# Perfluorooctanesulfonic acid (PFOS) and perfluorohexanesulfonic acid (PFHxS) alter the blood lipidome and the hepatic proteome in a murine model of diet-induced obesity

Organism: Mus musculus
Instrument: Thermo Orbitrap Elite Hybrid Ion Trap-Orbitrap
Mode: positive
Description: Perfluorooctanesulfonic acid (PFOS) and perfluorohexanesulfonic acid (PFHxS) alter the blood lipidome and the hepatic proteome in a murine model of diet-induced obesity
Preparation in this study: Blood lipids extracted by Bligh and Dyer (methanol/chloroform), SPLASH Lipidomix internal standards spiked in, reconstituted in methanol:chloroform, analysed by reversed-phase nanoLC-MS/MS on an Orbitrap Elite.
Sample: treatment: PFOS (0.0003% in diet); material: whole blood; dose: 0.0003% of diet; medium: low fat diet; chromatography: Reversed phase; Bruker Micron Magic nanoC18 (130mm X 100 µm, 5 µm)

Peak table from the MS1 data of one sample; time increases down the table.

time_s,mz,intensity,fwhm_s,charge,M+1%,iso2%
2878,760.199,1.1e4,85,1,63,-
2878,721.201,1.1e4,85,-,-,-
2878,699.056,1.1e4,133,-,-,-
2878,1169.275,9.3e3,44,-,-,-
2887,427.923,9.7e3,37,-,-,-
2887,354.192,8.3e3,37,-,-,-
2891,385.117,9.2e3,37,-,-,-
2895,852.229,2.1e4,65,-,-,-
2899,416.073,9.0e3,25,-,-,-
2903,375.102,7.1e3,20,-,-,-
2907,798.160,1.5e4,57,-,-,-
2907,799.158,1.5e4,61,-,-,-
2907,860.325,1.3e4,40,-,-,-
2907,764.176,1.2e4,41,-,-,-
2907,788.179,7.6e3,20,-,-,-
2907,492.035,7.5e3,20,-,-,-
2911,504.593,7.6e3,24,-,-,-
2911,366.013,5.6e3,32,-,-,-
2915,419.038,1.3e4,73,-,-,-
2915,434.088,1.0e4,44,-,-,-
2915,384.042,8.3e3,77,-,-,-
2915,488.082,6.2e3,28,-,-,-
2919,509.099,1.1e4,80,-,-,-
2919,434.047,1.0e4,53,-,-,-
2919,390.112,8.4e3,20,-,-,-
2919,626.037,8.2e3,69,-,-,-
2919,861.326,7.9e3,24,-,-,-
2919,420.030,7.3e3,36,-,-,-
2919,450.114,5.9e3,28,-,-,-
2919,581.084,5.7e3,48,-,-,-
2919,789.107,5.3e3,48,-,-,-
2923,567.050,6.8e3,41,-,-,-
2927,710.166,7.1e3,33,-,-,-
2927,1375.335,6.8e3,29,-,-,-
2931,686.181,1.4e4,28,1,59,-
2931,622.112,1.1e4,57,-,-,-
2931,693.134,9.7e3,29,-,-,-
2931,1082.259,7.1e3,45,-,-,-
2931,459.136,6.1e3,61,-,-,-
2931,604.139,5.8e3,32,-,-,-
2935,587.162,2.1e4,44,1,46,-
2935,859.202,1.1e4,40,-,-,-
2935,910.235,9.9e3,32,-,-,-
2935,633.091,8.0e3,37,-,-,-
2935,646.204,7.7e3,37,-,-,-
2935,693.153,6.2e3,32,-,-,-
2940,600.131,5.7e3,37,-,-,-
2944,367.336,1.7e4,81,-,-,-
2944,360.068,8.2e3,33,-,-,-
2952,843.151,9.1e3,52,-,-,-
2956,753.611,6.7e3,16,-,-,-
2960,599.131,2.3e4,69,-,-,-
2960,441.336,2.2e4,28,-,-,-
2960,397.117,1.8e4,81,-,-,-
2960,383.101,1.1e4,48,-,-,-
2964,385.241,2.2e4,53,-,-,-
2964,370.241,1.2e4,36,-,-,-
2968,370.355,9.5e3,81,-,-,-
2972,374.102,3.0e4,36,-,-,-
2972,607.172,1.6e4,20,-,-,-
2972,471.135,1.4e4,56,-,-,-
2976,508.083,1.6e4,63,-,-,-
2976,535.970,1.2e4,53,-,-,-
2980,652.194,2.8e4,63,-,-,-
2980,383.331,2.6e4,124,1,34,-
2980,649.666,1.7e4,40,-,-,-
2980,368.389,1.4e4,57,-,-,-
2980,419.316,1.3e4,44,-,-,-
2980,560.150,1.3e4,17,-,-,-
2980,354.347,1.3e4,49,-,-,-
2980,531.102,1.1e4,44,-,-,-
2980,460.988,9.2e3,20,-,-,-
2980,748.188,9.1e3,24,-,-,-
2984,401.021,2.8e4,108,-,-,-
2984,452.076,1.7e4,39,-,-,-
2988,403.981,2.9e4,116,-,-,-
2988,369.085,2.5e4,95,-,-,-
2988,625.038,2.3e4,80,-,-,-
2988,403.963,2.3e4,161,-,-,-
2988,483.076,2.1e4,107,-,-,-
2988,453.178,2.1e4,59,-,-,-
2988,475.076,1.7e4,40,-,-,-
2988,1339.341,1.3e4,48,-,-,-
2992,485.152,2.7e4,63,-,-,-
2992,358.048,2.3e4,83,-,-,-
2992,404.961,1.9e4,132,-,-,-
2992,551.503,1.6e4,52,-,-,-
2992,579.534,1.6e4,48,-,-,-
2996,475.040,3.0e4,91,-,-,-
2996,949.197,3.0e4,59,-,-,-
2996,1061.229,2.9e4,43,-,-,-
2996,633.149,2.6e4,99,-,-,-
2996,549.058,2.6e4,160,-,-,-
2996,442.011,2.4e4,63,-,-,-
2996,493.049,2.4e4,108,-,-,-
2996,571.167,2.1e4,47,-,-,-
2996,490.091,2.1e4,124,-,-,-
2996,698.059,2.0e4,63,-,-,-
2996,935.198,1.9e4,23,-,-,-
2996,1373.336,1.9e4,47,1,114,-
2996,1098.256,1.8e4,59,-,-,-
2996,804.159,1.7e4,39,-,-,-
2996,653.194,1.6e4,36,-,-,-
2996,771.078,1.3e4,36,-,-,-
2996,912.214,1.2e4,23,-,-,-
2999,713.109,3.1e4,95,1,52,-
2999,785.131,3.0e4,28,-,-,-
2999,913.192,2.9e4,43,-,-,-
2999,914.192,2.9e4,43,1,81,43
2999,1063.228,2.8e4,43,1,79,-
2999,951.196,2.5e4,39,-,-,-
2999,550.628,2.3e4,51,-,-,-
2999,1118.280,2.2e4,55,-,-,-
2999,623.076,2.1e4,67,-,-,-
2999,607.620,2.0e4,32,-,-,-
2999,1024.237,1.9e4,63,-,-,-
2999,604.141,1.9e4,23,-,-,-
2999,770.134,1.8e4,23,-,-,-
2999,459.136,1.7e4,103,-,-,-
2999,901.210,1.7e4,32,-,-,-
2999,935.220,1.6e4,60,-,-,-
2999,491.089,1.5e4,96,-,-,-
2999,539.223,1.2e4,36,-,-,-
3004,648.165,1.4e4,52,-,-,-
3011,534.969,2.7e4,140,-,-,-
3011,989.189,1.8e4,47,-,-,-
3011,487.076,1.6e4,67,-,-,-
3011,607.191,1.5e4,24,-,-,-
3015,697.058,3.1e4,67,-,-,-
3015,817.256,3.1e4,12,-,-,-
3015,762.217,3.1e4,43,-,-,-
3015,786.130,2.9e4,51,1,55,-
3015,713.091,2.8e4,91,1,58,-
3015,623.615,2.8e4,75,-,-,-
3015,597.412,2.8e4,51,-,-,-
3015,1157.276,2.6e4,39,-,-,-
3015,1055.295,2.6e4,63,-,-,-
3015,540.246,2.6e4,67,-,-,-
3015,760.219,2.3e4,79,-,-,-
3015,710.166,2.2e4,75,-,-,-
3015,950.196,2.2e4,79,-,-,-
3015,1298.361,2.2e4,75,-,-,-
3015,787.108,2.2e4,83,-,-,-
3015,730.140,2.1e4,39,-,-,-
3015,737.180,2.1e4,75,-,-,-
3015,363.022,2.0e4,87,-,-,-
3015,633.110,2.0e4,51,-,-,-
3015,463.130,1.9e4,59,-,-,-
3015,1304.315,1.9e4,63,-,-,-
3015,788.109,1.8e4,39,-,-,-
3015,825.212,1.7e4,66,-,-,-
3015,952.195,1.5e4,47,-,-,-
3019,443.105,2.8e4,103,-,-,-
3027,517.123,1.5e4,140,-,-,-
3031,354.337,1.7e4,28,-,-,-
3031,441.298,1.6e4,60,-,-,-
3039,465.143,1.8e4,99,-,-,-
3043,760.201,3.1e4,36,1,71,-
3043,917.161,3.0e4,56,1,78,44
3043,836.197,3.0e4,40,1,82,55
3043,1294.362,3.0e4,79,-,-,-
3043,1056.271,2.9e4,32,1,88,94
3043,746.605,2.8e4,57,1,63,-
3043,908.236,2.7e4,40,1,79,69
3043,559.131,2.7e4,48,-,-,-
3043,804.262,2.7e4,44,1,74,-
3043,647.165,2.6e4,116,1,55,-
3043,1054.294,2.6e4,32,-,-,-
3043,615.193,2.5e4,48,1,50,-
3043,1224.341,2.3e4,87,-,-,-
3043,796.220,2.1e4,79,1,52,-
3043,689.230,2.1e4,68,-,-,-
3043,803.241,2.1e4,36,-,-,-
3043,691.191,1.9e4,20,-,-,-
3043,753.193,1.9e4,87,-,-,-
3043,768.555,1.8e4,40,-,-,-
3043,719.542,1.8e4,48,-,-,-
3043,980.276,1.7e4,24,-,-,-
3043,598.183,1.5e4,40,-,-,-
3043,764.523,1.4e4,56,-,-,-
3043,767.158,1.4e4,36,-,-,-
3043,593.121,1.4e4,36,-,-,-
3043,525.180,1.3e4,52,-,-,-
3043,555.190,1.3e4,44,-,-,-
3043,702.320,1.2e4,32,-,-,-
3043,619.116,1.2e4,36,-,-,-
3043,497.149,1.1e4,36,-,-,-
3043,543.100,1.0e4,40,-,-,-
3046,834.599,2.6e4,52,1,49,-
3046,818.256,2.3e4,63,-,-,-
3046,752.559,1.8e4,40,-,-,-
3046,736.576,1.6e4,44,-,-,-
3046,1082.258,1.5e4,28,-,-,-
3046,745.556,1.5e4,36,-,-,-
3046,661.180,1.4e4,48,-,-,-
3046,613.200,1.3e4,36,-,-,-
3051,493.387,3.0e4,104,-,-,-
3051,756.553,1.6e4,49,-,-,-
3055,490.091,1.0e4,33,-,-,-
3059,808.583,3.0e4,48,1,52,-
3059,718.538,3.0e4,52,-,-,-
3059,812.608,2.9e4,48,1,40,-
3059,744.553,2.5e4,52,-,-,-
3059,804.549,1.9e4,44,-,-,-
3059,832.582,1.5e4,45,-,-,-
3059,738.647,1.5e4,44,-,-,-
3059,740.522,1.4e4,48,-,-,-
3059,542.321,1.1e4,38,-,-,-
3059,582.103,8.9e3,24,-,-,-
3063,806.567,2.2e4,52,1,49,-
3063,495.188,1.7e4,52,-,-,-
3063,813.683,1.5e4,49,-,-,-
3063,772.622,1.2e4,41,-,-,-
3071,497.205,6.4e3,26,-,-,-
3071,491.089,5.3e3,21,-,-,-
3071,455.313,5.2e3,22,-,-,-
3075,524.370,7.7e3,47,-,-,-
3075,480.196,7.1e3,34,-,-,-
3075,375.095,6.1e3,34,-,-,-
3075,790.535,5.1e3,17,-,-,-
3075,675.541,4.9e3,35,-,-,-
3079,521.342,1.9e4,50,-,-,-
3079,481.189,8.7e3,51,-,-,-
3079,495.328,7.3e3,33,-,-,-
3079,401.341,6.7e3,39,-,-,-
3083,482.324,1.1e4,59,-,-,-
3083,381.297,8.0e3,50,-,-,-
3083,360.323,7.9e3,26,-,-,-
3083,516.305,6.4e3,22,-,-,-
3083,396.370,6.0e3,51,-,-,-
3088,399.080,1.3e4,45,-,-,-
3088,413.378,5.2e3,37,-,-,-
3088,367.336,5.2e3,38,-,-,-
3089,369.085,8.6e3,53,1,28,-
3089,397.117,8.3e3,48,-,-,-
3089,370.241,7.0e3,45,-,-,-
3089,368.425,4.4e3,34,-,-,-
3089,370.121,2.8e3,21,-,-,-
3089,832.510,2.6e3,34,-,-,-
3089,454.170,2.5e3,25,-,-,-
3089,393.351,2.4e3,34,-,-,-
3089,376.259,2.3e3,41,-,-,-
3089,773.551,2.1e3,36,-,-,-
3093,395.367,1.8e4,198,-,-,-
3093,622.513,8.2e3,39,1,29,-
3093,360.063,2.5e3,33,-,-,-
3097,366.373,7.5e3,106,-,-,-
3097,464.313,5.7e3,99,-,-,-
3101,399.580,8.0e3,38,2,75,-
3101,391.092,4.8e3,16,2,64,-
3101,805.261,2.3e3,27,-,-,-
3104,468.308,4.7e3,41,-,-,-
3104,390.277,1.7e3,42,-,-,-
3106,364.261,5.6e3,39,-,-,-
3106,765.525,1.5e3,20,-,-,-
3109,622.406,1.2e3,18,-,-,-
3112,430.913,4.5e3,41,-,-,-
3112,774.600,1.6e3,47,-,-,-
3112,437.193,1.6e3,46,-,-,-
3115,544.338,8.8e3,22,1,28,-
3115,812.669,2.4e3,109,-,-,-
3115,483.327,2.4e3,34,-,-,-
3115,575.502,2.3e3,88,-,-,-
3115,618.375,2.2e3,101,-,-,-
3115,786.653,1.9e3,51,-,-,-
3115,386.399,1.7e3,39,-,-,-
3115,840.571,1.7e3,16,-,-,-
3115,625.517,1.6e3,93,-,-,-
3115,730.536,1.5e3,13,-,-,-
3115,647.502,1.3e3,53,-,-,-
3116,509.175,5.5e3,21,1,27,-
3116,549.486,2.8e3,72,-,-,-
3116,570.546,2.8e3,102,-,-,-
3116,504.306,2.6e3,49,-,-,-
3116,614.183,2.1e3,14,-,-,-
3116,526.327,1.9e3,41,-,-,-
3116,791.560,1.9e3,128,-,-,-
3116,812.541,1.9e3,102,-,-,-
3116,746.568,1.8e3,31,-,-,-
3116,358.048,1.5e3,101,-,-,-
3116,567.068,1.2e3,25,-,-,-
3125,372.165,1.1e3,31,-,-,-
3128,361.031,1.8e3,93,-,-,-
3128,822.562,1.2e3,12,-,-,-
3128,427.391,1.1e3,20,-,-,-
3128,800.181,1.0e3,33,-,-,-
3130,700.544,1.0e3,27,-,-,-
3134,471.130,1.4e4,23,1,20,-
3134,508.339,1.3e3,86,-,-,-
3135,449.148,1.1e4,23,1,20,-
3135,493.112,1.9e3,20,-,-,-
3135,391.091,1.5e3,14,-,-,-
3135,721.592,9.1e2,31,-,-,-
3140,465.317,1.1e3,39,-,-,-
3143,495.128,8.3e3,62,1,24,-
3143,357.049,4.9e3,73,-,-,-
3143,439.342,2.3e3,85,-,-,-
3147,433.153,1.0e4,81,1,23,-
3147,433.088,4.6e3,46,-,-,-
3147,406.172,1.9e3,50,-,-,-
3147,443.928,1.1e3,31,-,-,-
3147,802.593,9.4e2,23,-,-,-
3151,475.152,2.4e3,61,-,-,-
3151,677.297,1.4e3,99,-,-,-
3153,476.313,8.2e3,33,1,26,-
3153,399.080,8.2e3,70,2,61,-
3153,655.314,4.0e3,132,-,-,-
3153,387.193,3.9e3,67,-,-,-
3153,465.250,2.5e3,57,-,-,-
3153,606.376,1.0e3,22,-,-,-
3153,379.161,1.0e3,23,-,-,-
3156,494.324,3.1e4,31,1,20,-
3156,481.262,1.3e3,46,-,-,-
3156,414.063,1.1e3,37,-,-,-
3156,594.376,9.4e2,43,-,-,-
3160,417.039,3.9e3,38,-,-,-
3160,911.143,3.6e3,71,1,68,56
3160,597.059,2.8e3,64,1,45,-
3160,351.131,1.6e3,37,-,-,-
3160,571.549,1.0e3,51,-,-,-
3160,658.407,1.0e3,37,-,-,-
3160,599.502,9.4e2,52,-,-,-
3161,603.533,1.5e4,73,1,40,-
3161,392.157,4.9e3,38,-,-,-
3161,606.552,2.4e3,97,-,-,-
3161,504.344,2.4e3,57,-,-,-
3161,420.188,1.4e3,37,-,-,-
3161,510.179,1.1e3,75,-,-,-
3163,365.146,1.5e3,37,-,-,-
3163,860.532,1.1e3,73,-,-,-
3163,633.150,1.0e3,58,-,-,-
3166,478.329,1.8e4,55,1,24,-
3166,418.880,5.1e3,46,-,-,-
3166,546.354,2.0e3,68,-,-,-
3166,383.156,1.3e3,29,-,-,-
3166,765.177,1.2e3,114,-,-,-
3169,489.111,2.0e4,46,1,18,-
3169,459.906,1.1e4,47,-,-,-
3169,506.360,8.0e3,52,1,29,-
3169,376.395,5.5e3,119,-,-,-
3169,605.549,5.4e3,102,-,-,-
3169,453.170,5.3e3,55,-,-,-
3169,357.146,5.2e3,98,1,25,-
3169,436.890,4.8e3,52,-,-,-
3169,377.091,4.8e3,61,-,-,-
3169,629.549,4.7e3,62,-,-,-
3169,477.917,3.5e3,50,-,-,-
3169,625.085,2.2e3,50,-,-,-
3169,632.390,1.9e3,79,-,-,-
3169,369.141,1.9e3,55,-,-,-
3169,554.854,1.8e3,47,-,-,-
3169,709.095,1.5e3,103,-,-,-
3169,580.359,1.3e3,99,-,-,-
3169,706.429,1.3e3,70,-,-,-
3169,581.284,1.3e3,27,-,-,-
3169,487.105,1.2e3,23,-,-,-
3169,387.151,1.2e3,21,-,-,-
3169,806.261,1.1e3,80,-,-,-
3169,525.140,1.1e3,48,-,-,-
3170,577.518,2.6e4,73,1,36,8
3170,424.897,5.0e3,59,-,-,-
3170,507.121,3.6e3,70,-,-,-
3170,410.167,2.1e3,38,-,-,-
3170,672.278,1.7e3,65,-,-,-
3170,788.669,1.7e3,72,-,-,-
3170,540.111,1.7e3,56,-,-,-
3170,666.397,1.6e3,107,-,-,-
3170,603.103,1.5e3,67,-,-,-
3170,833.585,1.2e3,32,-,-,-
3170,910.508,1.1e3,41,-,-,-
3173,707.098,2.1e3,119,-,-,-
3173,408.909,2.0e3,47,-,-,-
3173,656.318,1.7e3,91,-,-,-
3173,400.578,1.6e3,70,-,-,-
3173,623.316,1.3e3,84,-,-,-
3173,398.762,1.3e3,43,-,-,-
3173,932.223,1.1e3,62,-,-,-
3173,541.291,8.5e2,20,-,-,-
3174,430.888,3.9e3,26,-,-,-
3174,432.885,3.7e3,24,-,-,-
3174,676.545,1.7e3,106,-,-,-
3174,622.407,1.3e3,86,-,-,-
3174,830.517,1.2e3,79,-,-,-
3176,502.329,2.1e4,50,1,23,-
3176,597.412,1.5e4,50,1,40,8
3176,627.533,5.1e3,98,1,48,-
3176,787.667,3.0e3,118,-,-,-
3176,630.552,2.5e3,55,-,-,-
3176,885.545,2.0e3,83,-,-,-
3176,543.324,1.9e3,69,-,-,-
3176,465.083,1.6e3,68,-,-,-
3176,680.413,1.1e3,62,-,-,-
3176,752.606,9.6e2,20,-,-,-
3176,483.327,9.2e2,29,-,-,-
3181,703.574,4.6e3,85,1,45,-
3181,727.370,2.6e3,45,-,-,-
3181,522.346,2.5e3,37,-,-,-
3181,731.605,1.6e3,94,-,-,-
3181,786.654,1.4e3,26,-,-,-
3181,692.413,1.3e3,80,-,-,-
